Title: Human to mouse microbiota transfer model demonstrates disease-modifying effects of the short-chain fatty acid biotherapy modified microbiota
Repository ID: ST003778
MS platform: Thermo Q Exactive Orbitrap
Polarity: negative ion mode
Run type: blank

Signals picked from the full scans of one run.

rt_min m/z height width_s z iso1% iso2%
10.02 788.7312 3.4e4 9 - - -
10.02 838.7092 3.2e4 7 - - -
10.02 155.1075 3.1e4 8 - - -
10.04 462.8707 6.9e4 30 - - -
10.04 100.9923 6.1e4 8 - - -
10.04 120.0453 3.3e4 27 - - -
10.04 842.7094 3.2e4 10 - - -
10.04 970.6778 3.1e4 7 - - -
10.04 754.7300 3.1e4 9 - - -
10.04 630.7840 3.1e4 7 - - -
10.05 100.0403 3.2e4 26 - - -
10.05 365.8734 3.0e4 9 - - -
10.07 617.7727 3.6e4 12 - - -
10.08 618.7981 4.2e4 18 - - -
10.08 295.4053 3.2e4 9 - - -
10.08 379.8808 2.9e4 16 - - -
10.10 565.8036 4.6e4 24 - - -
10.10 643.7886 2.9e4 9 - - -
10.10 176.8172 2.9e4 29 - - -
10.13 637.7721 4.0e4 25 - - -
10.13 152.0714 3.0e4 20 - - -
10.13 516.7896 2.9e4 29 - - -
10.15 628.7690 1.1e5 202 - - -
10.15 333.8813 8.7e4 119 - - -
10.15 361.8655 7.5e4 47 - - -
10.15 100.9784 5.1e4 18 - - -
10.15 580.8105 4.1e4 14 - - -
10.15 508.8357 3.4e4 20 - - -
10.15 496.3355 3.3e4 7 - - -
10.16 668.7652 6.1e4 16 - - -
10.16 419.8687 3.2e4 15 - - -
10.16 190.9435 3.0e4 40 - - -
10.16 103.0147 2.9e4 24 - - -
10.18 567.7987 3.5e4 20 - - -
10.19 160.0614 3.8e4 21 - - -
10.19 398.8634 3.6e4 8 - - -
10.19 212.0751 3.3e4 67 - - -
10.21 796.7181 3.3e4 4 - - -
10.23 886.7144 4.2e4 17 - - -
10.23 295.4050 4.1e4 15 - - -
10.23 830.7187 3.8e4 9 - - -
10.23 142.9629 3.0e4 20 - - -
10.24 178.8150 5.8e4 124 - - -
10.24 100.9783 4.8e4 8 - - -
10.24 443.8521 3.5e4 11 - - -
10.26 118.0508 3.8e4 65 - - -
10.26 852.7061 3.0e4 28 - - -
10.26 501.8183 2.9e4 33 - - -
10.27 936.6789 3.3e4 9 - - -
10.27 469.3376 3.1e4 18 - - -
10.27 842.7138 2.9e4 6 - - -
10.29 858.7001 4.9e4 22 - - -
10.29 589.9102 4.3e4 163 - - -
10.29 618.8004 3.8e4 7 - - -
10.29 863.7019 3.3e4 7 - - -
10.30 690.7565 5.8e4 10 - - -
10.30 621.7996 4.8e4 29 - - -
10.30 659.7613 4.6e4 27 - - -
10.30 630.7845 4.2e4 30 - - -
10.30 235.9533 3.9e4 109 - - -
10.30 158.0821 3.1e4 44 - - -
10.32 106.0409 1.0e5 4 - - -
10.32 163.0612 4.7e4 58 - - -
10.32 874.6891 3.2e4 14 - - -
10.32 114.0195 3.1e4 8 - - -
10.32 1114.6169 2.9e4 12 - - -
10.34 840.6973 1.0e5 167 - - -
10.34 119.0500 3.4e4 59 - - -
10.34 155.1075 3.2e4 15 - - -
10.34 147.0297 3.2e4 24 - - -
10.35 303.2326 3.6e4 8 - - -
10.35 743.7370 3.5e4 14 - - -
10.35 458.8576 3.0e4 22 - - -
10.37 788.7314 4.6e4 15 - - -
10.37 785.7240 4.0e4 7 - - -
10.37 299.8818 3.7e4 19 - - -
10.37 176.8171 3.4e4 10 - - -
10.37 508.8355 3.1e4 9 - - -
10.38 540.8119 7.8e4 47 - - -
10.38 844.7183 3.6e4 20 - - -
10.38 400.8952 3.1e4 39 - - -
10.40 248.9275 3.6e4 18 - - -
10.41 478.8291 5.5e4 49 - - -
10.43 100.9730 8.7e4 7 - - -
10.43 760.7454 4.6e4 36 - - -
10.43 970.6770 3.8e4 25 - - -
10.43 595.7863 3.4e4 7 - - -
10.45 308.8832 6.0e4 28 - - -
10.45 618.7934 4.4e4 14 - - -
10.45 100.9994 3.6e4 7 - - -
10.45 858.6973 3.4e4 5 - - -
10.45 235.9044 3.1e4 11 - - -
10.46 542.8039 4.4e4 13 - - -
10.46 325.9039 4.2e4 13 - - -
10.46 463.8474 3.7e4 22 - - -
10.46 810.7200 3.2e4 20 - - -
10.46 629.9016 3.0e4 7 - - -
10.48 425.8429 7.4e4 46 - - -
10.48 235.9532 3.9e4 22 - - -
10.48 726.7463 3.5e4 6 - - -
10.48 754.7321 3.5e4 10 - - -
10.48 752.7400 3.4e4 10 - - -
10.48 138.0559 3.2e4 19 - - -
10.49 300.8943 7.2e4 25 - - -
10.49 398.8643 4.3e4 10 - - -
10.49 504.3241 3.7e4 13 - - -
10.49 384.8744 3.6e4 14 - - -
10.49 813.7270 3.4e4 13 - - -
10.49 461.8364 3.3e4 17 - - -
10.49 330.9120 3.2e4 13 - - -
10.49 279.2487 3.0e4 44 - - -
10.51 100.9970 7.9e4 19 - - -
10.51 668.7664 4.0e4 30 - - -
10.51 799.7269 3.8e4 29 - - -
10.51 436.8433 3.5e4 25 - - -
10.52 648.7677 4.3e4 39 - - -
10.52 780.7436 3.7e4 9 - - -
10.54 373.8847 9.4e4 5 - - -
10.54 610.8207 4.6e4 10 - - -
10.54 114.9015 4.3e4 96 - - -
10.54 113.0355 3.6e4 59 - - -
10.54 227.9155 3.3e4 7 - - -
10.54 116.8993 3.0e4 7 - - -
10.57 732.7416 4.2e4 18 - - -
10.57 842.7148 3.8e4 13 - - -
10.57 155.1076 3.4e4 19 - - -
10.57 905.6906 3.3e4 10 - - -
10.57 595.7866 3.2e4 11 - - -
10.57 309.1716 3.0e4 21 - - -
10.59 353.8756 6.7e4 21 - - -
10.59 205.1596 3.4e4 26 - - -
10.59 451.2952 3.3e4 97 - - -
10.59 111.0085 2.9e4 13 - - -
10.60 414.8471 8.1e4 36 - - -
10.60 565.8040 5.2e4 23 - - -
10.60 620.7825 4.7e4 76 - - -
10.60 927.6752 3.7e4 13 - - -
10.62 531.8079 5.1e4 87 - - -
10.62 727.7607 5.1e4 13 - - -
10.62 462.8715 4.8e4 14 - - -
10.62 398.8663 4.4e4 31 - - -
10.62 886.7153 3.7e4 31 - - -
10.62 618.7927 3.7e4 9 - - -
10.62 858.7019 3.5e4 11 - - -
10.62 170.0821 3.2e4 24 - - -
10.63 946.6587 5.4e4 134 - - -
10.63 749.7544 3.5e4 12 - - -
10.65 375.8679 1.1e5 142 - - -
10.65 568.8254 6.9e4 40 - - -
10.65 295.4051 3.9e4 17 - - -
10.65 193.0504 3.5e4 33 - - -
10.65 210.0797 3.4e4 18 - - -
10.65 140.0351 3.3e4 29 - - -
10.65 151.0398 3.3e4 11 - - -
10.65 91.6384 2.9e4 24 - - -
10.67 459.8397 7.3e4 53 - - -
10.67 481.8409 5.2e4 70 - - -
10.67 833.7328 4.2e4 6 - - -
10.67 190.9435 3.5e4 10 - - -
10.68 765.7265 3.7e4 17 - - -
10.68 181.0506 3.6e4 10 - - -
10.68 238.1283 3.1e4 14 - - -
10.68 641.8195 3.0e4 14 - - -
10.70 439.8459 9.1e4 90 - - -
10.70 640.7810 8.8e4 22 - - -
10.70 467.8294 6.3e4 18 - - -
10.70 520.8119 5.8e4 38 - - -
10.70 602.2994 3.8e4 6 - - -
10.70 250.1446 3.6e4 25 - - -
10.71 564.7918 4.7e4 93 - - -
10.71 659.7606 4.6e4 34 - - -
10.71 253.1191 3.7e4 37 - - -
10.71 206.9399 3.3e4 16 - - -
10.73 252.1238 4.6e4 40 - - -
10.73 418.3565 4.3e4 79 - - -
10.73 420.8659 4.1e4 11 - - -
10.73 237.0912 3.9e4 28 - - -
10.73 197.1181 3.4e4 27 - - -
10.73 135.0450 3.4e4 6 - - -
10.74 106.0409 9.3e4 4 - - -
10.74 187.0974 6.3e4 115 - - -
10.74 553.7967 5.6e4 57 - - -
10.74 320.9010 5.1e4 68 - - -
10.74 312.3929 3.6e4 11 - - -
10.74 116.0352 3.4e4 32 - - -
10.74 866.7067 3.1e4 16 - - -
10.76 924.6709 7.6e4 75 - - -
10.76 877.6988 4.0e4 22 - - -
10.76 117.0555 3.4e4 12 - - -
10.76 303.2328 3.3e4 28 - - -
10.76 599.8317 3.0e4 5 - - -
10.78 584.7925 5.3e4 74 - - -
10.78 807.7117 3.5e4 7 - - -
10.79 458.8281 8.8e4 138 - - -
10.79 247.9119 4.7e4 24 - - -
10.79 323.8990 3.3e4 9 - - -
10.79 185.6072 3.3e4 14 - - -
10.81 874.6939 5.8e4 13 - - -
10.81 818.7070 5.8e4 78 - - -
10.81 443.8529 4.4e4 21 - - -
10.81 618.7896 4.2e4 8 - - -
10.81 919.6878 3.7e4 6 - - -
10.81 96.9849 3.3e4 16 - - -
10.81 166.9502 2.9e4 13 - - -
10.81 212.0749 2.9e4 10 - - -
10.82 314.1242 1.0e5 35 - - -
10.82 255.9006 3.9e4 10 - - -
10.84 902.6823 3.6e4 13 - - -
10.84 471.3396 3.2e4 8 - - -
10.84 400.8952 3.1e4 10 - - -
10.84 589.9102 3.1e4 11 - - -
10.84 141.9661 3.0e4 14 - - -
10.85 462.8455 1.1e5 54 - - -
10.85 292.3967 4.7e4 28 - - -
10.85 504.3239 3.7e4 11 - - -
10.85 964.6707 3.5e4 8 - - -
10.85 549.3172 3.4e4 10 - - -
10.85 151.0399 3.3e4 19 - - -
10.85 905.6900 3.2e4 18 - - -
10.85 637.7727 2.9e4 7 - - -
10.87 100.9783 9.2e4 16 - - -
10.87 386.8644 7.6e4 35 - - -
10.87 447.8326 6.8e4 42 - - -
10.87 673.7633 4.9e4 38 - - -
10.87 830.7188 4.5e4 20 - - -
10.87 597.3854 3.9e4 58 - - -
10.87 188.9316 3.8e4 8 - - -
10.87 958.6706 3.7e4 8 - - -
10.89 743.7366 3.7e4 22 - - -
10.89 567.7996 3.7e4 18 - - -
10.89 671.7714 3.6e4 8 - - -
10.89 384.8742 3.4e4 19 - - -
10.92 842.7152 5.1e4 6 - - -
10.92 190.0508 4.9e4 49 - - -
10.92 163.0614 3.6e4 18 - - -
10.93 757.7366 6.0e4 19 - - -
10.93 451.8458 4.5e4 73 - - -
10.93 936.6747 3.4e4 8 - - -
10.93 617.7744 3.0e4 7 - - -
10.95 170.9966 8.6e4 212 - - -
10.95 970.6814 6.5e4 20 - - -
10.95 897.7020 4.7e4 22 - - -
10.95 1030.6362 4.7e4 57 - - -
10.95 250.1444 3.3e4 12 - - -
10.96 96.9880 8.6e4 58 - - -
10.96 345.3785 5.4e4 31 - - -
10.98 144.9709 7.4e4 9 - - -
10.98 365.3743 5.7e4 54 - - -
10.98 87.0450 4.7e4 31 - - -
10.98 134.9730 4.5e4 82 - - -
10.98 187.0610 3.9e4 9 - - -
10.98 154.9474 3.7e4 8 - - -
10.98 947.6755 3.6e4 25 - - -
10.98 309.1713 3.2e4 10 - - -
10.99 357.3854 8.2e4 80 - - -
10.99 520.8112 5.4e4 35 - - -
10.99 295.4050 4.3e4 14 - - -
10.99 463.3495 4.1e4 34 - - -
10.99 109.0406 3.5e4 9 - - -
10.99 858.7012 3.2e4 17 - - -
10.99 193.0503 3.0e4 8 - - -
11.01 106.0409 6.6e4 13 - - -
11.01 573.7932 4.2e4 8 - - -
11.01 207.9533 3.9e4 40 - - -
11.01 927.6800 3.6e4 9 - - -
11.01 641.8233 3.5e4 7 - - -
11.01 164.0716 3.3e4 13 - - -
11.01 247.9305 2.9e4 18 - - -
11.01 238.1288 2.9e4 9 - - -
11.03 398.3602 5.1e4 69 - - -
11.03 618.7988 4.3e4 7 - - -
11.03 610.2875 3.5e4 13 - - -
11.03 181.9588 3.0e4 20 - - -
11.03 216.8301 3.0e4 7 - - -
11.04 713.7760 4.6e4 6 - - -
11.06 325.9040 4.0e4 27 - - -
11.06 253.1191 3.7e4 12 - - -
11.06 765.7288 3.6e4 8 - - -
11.06 166.9645 3.4e4 58 - - -
11.07 950.6839 5.9e4 7 - - -
11.07 774.7293 5.1e4 25 - - -
11.07 567.8008 5.0e4 7 - - -
11.07 293.4123 3.8e4 10 - - -
11.07 461.8367 3.5e4 5 - - -
11.07 176.8171 3.5e4 23 - - -
11.07 85.9994 3.3e4 8 - - -
11.09 683.4377 5.0e4 13 - - -
11.09 660.7951 4.7e4 10 - - -
11.09 298.1897 4.7e4 28 - - -
11.09 251.9199 4.4e4 20 - - -
11.09 504.8586 4.3e4 21 - - -
11.09 916.6853 3.8e4 9 - - -
11.09 780.0661 3.7e4 11 - - -
11.09 732.7436 3.6e4 16 - - -
11.09 130.0507 3.6e4 15 - - -
11.09 611.9526 2.9e4 15 - - -
11.10 463.8480 5.8e4 23 - - -
11.10 483.9459 3.8e4 8 - - -
11.10 112.0402 3.4e4 24 - - -
11.10 158.0457 3.0e4 12 - - -
11.12 863.6998 4.4e4 18 - - -
11.12 140.0352 4.2e4 14 - - -
11.14 545.8105 9.4e4 103 - - -
11.14 557.8415 5.4e4 12 - - -
11.14 504.3241 4.5e4 7 - - -
11.14 496.8348 4.2e4 7 - - -
11.14 205.1595 3.9e4 33 - - -
11.14 580.3142 3.4e4 7 - - -
11.15 830.7219 5.3e4 18 - - -
11.15 345.8855 3.8e4 12 - - -
11.15 785.7250 3.5e4 14 - - -
11.15 666.7770 3.5e4 9 - - -
11.15 160.0402 3.3e4 15 - - -
11.17 587.8005 8.1e4 61 - - -
11.17 87.0085 4.1e4 22 - - -
11.18 100.9788 7.7e4 9 - - -
11.18 398.8678 4.1e4 7 - - -
11.18 694.8074 3.7e4 9 - - -
11.18 118.0508 3.2e4 13 - - -
11.18 701.7499 3.1e4 6 - - -
11.20 674.7833 9.7e4 46 - - -
11.20 750.7494 4.6e4 20 - - -
11.20 580.8116 4.5e4 49 - - -
11.20 708.2648 4.1e4 9 - - -
11.20 471.3398 3.2e4 6 - - -
11.21 159.0660 5.1e4 55 - - -
11.21 1116.6240 3.8e4 8 - - -
11.21 91.0219 3.8e4 46 - - -
11.21 152.0714 3.2e4 11 - - -
11.23 777.7398 6.8e4 21 - - -
11.23 958.6710 4.5e4 7 - - -
11.25 800.7240 4.3e4 7 - - -
11.25 906.6907 3.9e4 9 - - -
11.26 144.9872 5.0e4 13 - - -
11.26 679.7603 4.7e4 71 - - -
11.26 597.3858 4.2e4 8 - - -
11.26 127.0399 3.6e4 17 - - -
11.26 292.1916 3.0e4 17 - - -
11.26 181.9591 2.9e4 6 - - -
11.28 304.9022 5.3e4 105 - - -
11.28 1030.6376 4.4e4 6 - - -
11.28 261.1365 3.1e4 13 - - -
11.28 267.2327 3.0e4 20 - - -
11.29 166.9835 5.6e4 249 - - -
11.29 883.7025 5.1e4 7 - - -
11.29 210.0794 3.9e4 24 - - -
11.29 580.3145 3.8e4 8 - - -
11.29 765.7269 3.8e4 13 - - -
11.31 886.7135 6.1e4 38 - - -
11.31 630.7840 5.0e4 15 - - -
11.31 144.9552 4.9e4 19 - - -
11.31 726.7470 4.7e4 34 - - -
11.31 516.8300 4.0e4 8 - - -
11.31 294.9205 3.3e4 4 - - -
11.31 303.2325 3.2e4 8 - - -
11.32 406.8580 8.1e4 18 - - -
11.32 671.7735 5.0e4 14 - - -
11.32 683.8129 4.9e4 8 - - -
11.32 610.8220 4.3e4 12 - - -
11.32 238.1286 4.2e4 20 - - -
11.32 919.6890 4.2e4 12 - - -
11.32 138.9702 3.4e4 9 - - -
11.32 117.0555 3.1e4 23 - - -
11.34 443.3534 5.4e4 65 - - -
11.34 248.9273 4.6e4 17 - - -
11.34 197.9383 4.4e4 12 - - -
11.34 116.0351 4.2e4 5 - - -
11.34 614.8001 4.0e4 8 - - -
11.34 158.0821 3.5e4 10 - - -
11.34 711.4279 3.2e4 10 - - -
11.36 420.8763 5.1e4 10 - - -
11.36 309.1716 3.6e4 11 - - -
11.36 855.7216 3.5e4 6 - - -
11.36 347.8631 3.2e4 38 - - -
11.37 100.9951 1.0e5 22 - - -
11.37 567.7999 4.0e4 8 - - -
11.37 732.7453 4.0e4 6 - - -
11.37 187.0612 3.7e4 21 - - -
11.37 158.9441 3.2e4 6 - - -
11.39 894.6967 6.6e4 61 - - -
11.39 864.7173 5.8e4 22 - - -
11.39 599.8316 4.3e4 11 - - -
11.39 719.7615 4.1e4 8 - - -
11.39 164.0715 3.6e4 13 - - -
11.40 673.7645 6.2e4 57 - - -
11.40 584.7904 5.6e4 25 - - -
11.40 646.7796 5.0e4 23 - - -
11.40 170.0821 4.0e4 8 - - -
11.40 220.1784 3.4e4 27 - - -
11.40 589.9102 3.3e4 9 - - -
11.40 292.3968 3.1e4 8 - - -
11.40 524.8664 3.1e4 9 - - -
11.40 138.0559 3.1e4 13 - - -
11.42 337.8881 7.7e4 36 - - -
11.42 549.3172 5.7e4 54 - - -
11.42 134.9730 4.3e4 21 - - -
11.42 690.7558 4.2e4 45 - - -
11.42 419.8688 4.0e4 18 - - -
11.42 787.3951 3.2e4 16 - - -
11.42 206.9356 3.1e4 6 - - -
